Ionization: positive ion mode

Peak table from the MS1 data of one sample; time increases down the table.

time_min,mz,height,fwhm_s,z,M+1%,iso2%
15.77,596.613,4.6e1,8,-,-,-
15.77,609.625,3.6e1,17,-,-,-
15.77,756.576,2.2e1,3,-,-,-
15.77,535.509,2.2e1,3,-,-,-
15.77,525.540,1.9e1,5,-,-,-
15.77,841.519,1.7e1,4,-,-,-
15.78,620.612,5.0e1,4,-,-,-
15.78,630.597,3.9e1,8,1,47,-
15.78,573.524,2.4e1,3,-,-,-
15.78,601.561,1.9e1,4,-,-,-
15.78,391.295,1.6e1,6,-,-,-
15.78,385.291,1.6e1,8,-,-,-
15.79,932.651,5.9e1,6,-,-,-
15.79,590.574,5.0e1,4,-,-,-
15.79,560.526,4.1e1,4,-,-,-
15.79,591.554,3.9e1,6,-,-,-
15.79,569.597,2.5e1,4,-,-,-
15.79,542.558,2.2e1,3,-,-,-
15.79,558.504,2.0e1,3,-,-,-
15.79,453.796,1.9e1,7,-,-,-
15.79,927.260,1.8e1,10,-,-,-
15.79,495.477,1.7e1,6,-,-,-
15.79,570.471,1.7e1,2,-,-,-
15.79,415.309,1.4e1,5,-,-,-
15.80,393.227,5.0e1,4,-,-,-
15.80,354.201,4.4e1,4,-,-,-
15.80,553.556,3.6e1,11,-,-,-
15.80,644.621,3.4e1,14,-,-,-
15.80,339.354,3.1e1,14,-,-,-
15.80,572.528,3.1e1,3,-,-,-
15.80,640.598,2.9e1,4,-,-,-
15.80,549.522,2.6e1,20,-,-,-
15.80,352.197,2.3e1,6,-,-,-
15.80,663.671,2.3e1,6,-,-,-
15.80,939.592,1.9e1,4,-,-,-
15.80,509.490,1.6e1,3,-,-,-
15.80,369.200,1.3e1,3,-,-,-
15.80,538.541,6.0e1,5,1,48,-
15.80,605.592,3.5e1,15,-,-,-
15.80,672.652,2.8e1,6,-,-,-
